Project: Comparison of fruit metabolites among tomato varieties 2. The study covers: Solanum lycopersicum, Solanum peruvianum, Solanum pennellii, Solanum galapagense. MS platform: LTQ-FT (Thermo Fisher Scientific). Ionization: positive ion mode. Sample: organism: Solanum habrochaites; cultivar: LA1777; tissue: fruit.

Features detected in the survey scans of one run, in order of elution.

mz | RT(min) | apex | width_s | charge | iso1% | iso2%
811.380 | 14.93 | 5.1e3 | 12 | - | - | -
1124.681 | 14.93 | 5.0e3 | 10 | - | - | -
249.206 | 14.96 | 3.2e4 | 10 | - | - | -
380.028 | 14.96 | 1.5e4 | 14 | - | - | -
1119.724 | 14.96 | 1.2e4 | 77 | - | - | -
252.217 | 15.00 | 1.2e4 | 71 | - | - | -
143.118 | 15.00 | 9.8e3 | 64 | - | - | -
217.040 | 15.00 | 6.8e3 | 24 | - | - | -
518.152 | 15.03 | 1.8e4 | 8 | - | - | -
198.185 | 15.03 | 1.5e4 | 10 | - | - | -
391.284 | 15.03 | 1.0e4 | 120 | - | - | -
812.419 | 15.06 | 9.2e3 | 47 | - | - | -
810.949 | 15.06 | 4.9e3 | 32 | - | - | -
142.098 | 15.09 | 3.7e4 | 22 | - | - | -
1118.721 | 15.09 | 2.1e4 | 76 | - | - | -
195.088 | 15.09 | 1.4e4 | 124 | - | - | -
239.212 | 15.09 | 1.0e4 | 73 | - | - | -
309.997 | 15.13 | 9.2e3 | 10 | - | - | -
235.117 | 15.16 | 1.0e4 | 10 | - | - | -
249.206 | 15.19 | 3.1e4 | 12 | - | - | -
967.465 | 15.19 | 1.4e4 | 10 | - | - | -
376.160 | 15.19 | 6.4e3 | 10 | - | - | -
377.036 | 15.19 | 6.1e3 | 18 | - | - | -
235.118 | 15.22 | 5.4e4 | 8 | - | - | -
379.038 | 15.22 | 4.9e4 | 12 | - | - | -
378.039 | 15.22 | 2.5e4 | 28 | - | - | -
612.208 | 15.22 | 9.7e3 | 57 | - | - | -
382.029 | 15.26 | 1.2e4 | 18 | - | - | -
207.159 | 15.33 | 1.1e4 | 17 | - | - | -
266.229 | 15.33 | 5.1e3 | 16 | - | - | -
142.097 | 15.40 | 3.5e4 | 19 | - | - | -
198.185 | 15.40 | 1.9e4 | 37 | - | - | -
819.415 | 15.40 | 7.3e3 | 21 | - | - | -
382.029 | 15.43 | 1.2e4 | 45 | - | - | -
342.154 | 15.47 | 5.9e4 | 6 | - | - | -
249.206 | 15.47 | 2.9e4 | 19 | - | - | -
1139.651 | 15.47 | 9.2e3 | 25 | - | - | -
325.113 | 15.47 | 8.2e3 | 33 | - | - | -
380.036 | 15.47 | 6.0e3 | 14 | - | - | -
236.177 | 15.47 | 4.4e3 | 15 | - | - | -
634.297 | 15.50 | 2.7e4 | 8 | 1 | 32 | -
609.240 | 15.50 | 4.4e3 | 12 | - | - | -
705.166 | 15.53 | 1.7e4 | 13 | - | - | -
377.041 | 15.57 | 5.2e4 | 69 | - | - | -
379.038 | 15.57 | 4.9e4 | 30 | - | - | -
540.612 | 15.57 | 3.8e4 | 94 | - | - | -
249.206 | 15.57 | 2.8e4 | 19 | - | - | -
1101.662 | 15.57 | 4.7e3 | 12 | - | - | -
469.353 | 15.68 | 2.7e4 | 21 | - | - | -
541.281 | 15.68 | 1.8e4 | 54 | - | - | -
818.411 | 15.68 | 1.6e4 | 231 | - | - | -
377.033 | 15.68 | 5.6e3 | 26 | - | - | -
531.169 | 15.71 | 5.9e4 | 8 | - | - | -
370.294 | 15.71 | 4.3e4 | 9 | - | - | -
328.248 | 15.71 | 3.0e4 | 11 | - | - | -
610.211 | 15.71 | 1.3e4 | 10 | - | - | -
810.876 | 15.74 | 9.6e3 | 53 | 2 | 92 | -
378.025 | 15.74 | 9.2e3 | 20 | - | - | -
376.028 | 15.74 | 7.5e3 | 11 | - | - | -
142.097 | 15.79 | 3.5e4 | 16 | - | - | -
313.663 | 15.79 | 2.0e4 | 6 | - | - | -
207.159 | 15.82 | 1.3e4 | 36 | - | - | -
413.141 | 15.84 | 4.5e4 | 6 | - | - | -
810.398 | 15.84 | 3.1e4 | 35 | 1 | 45 | -
264.147 | 15.84 | 1.6e4 | 6 | - | - | -
198.185 | 15.84 | 1.0e4 | 6 | - | - | -
142.097 | 15.87 | 4.0e4 | 28 | - | - | -
378.038 | 15.87 | 2.2e4 | 24 | - | - | -
818.913 | 15.87 | 1.2e4 | 36 | - | - | -
142.098 | 15.94 | 3.8e4 | 14 | - | - | -
380.041 | 15.94 | 4.9e3 | 15 | - | - | -
249.206 | 15.97 | 2.8e4 | 22 | - | - | -
198.185 | 15.97 | 1.5e4 | 8 | - | - | -
239.212 | 15.97 | 1.2e4 | 45 | - | - | -
309.998 | 15.97 | 1.0e4 | 32 | - | - | -
1102.663 | 15.97 | 5.7e3 | 30 | - | - | -
266.233 | 16.01 | 2.4e4 | 12 | - | - | -
1119.726 | 16.01 | 1.3e4 | 17 | - | - | -
810.378 | 16.04 | 1.4e4 | 24 | - | - | -
195.088 | 16.04 | 1.3e4 | 17 | - | - | -
540.946 | 16.08 | 3.0e4 | 237 | - | - | -
611.287 | 16.08 | 2.2e4 | 28 | - | - | -
810.432 | 16.11 | 1.3e4 | 32 | - | - | -
541.281 | 16.11 | 1.3e4 | 22 | - | - | -
609.299 | 16.11 | 1.1e4 | 106 | - | - | -
636.313 | 16.14 | 5.5e4 | 8 | - | - | -
617.234 | 16.14 | 3.2e4 | 10 | - | - | -
381.166 | 16.14 | 2.3e4 | 14 | 1 | 30 | -
294.264 | 16.14 | 2.0e4 | 30 | - | - | -
143.118 | 16.14 | 1.3e4 | 56 | - | - | -
381.035 | 16.18 | 1.7e4 | 35 | - | - | -
198.185 | 16.18 | 1.3e4 | 24 | - | - | -
384.126 | 16.21 | 2.9e4 | 14 | 1 | 37 | -
252.217 | 16.21 | 1.0e4 | 37 | - | - | -
391.284 | 16.21 | 8.3e3 | 27 | - | - | -
685.198 | 16.25 | 5.3e4 | 10 | - | - | -
222.076 | 16.25 | 3.4e4 | 8 | - | - | -
981.966 | 16.25 | 2.1e4 | 8 | - | - | -
660.170 | 16.25 | 1.2e4 | 6 | - | - | -
1123.680 | 16.28 | 9.1e3 | 36 | - | - | -
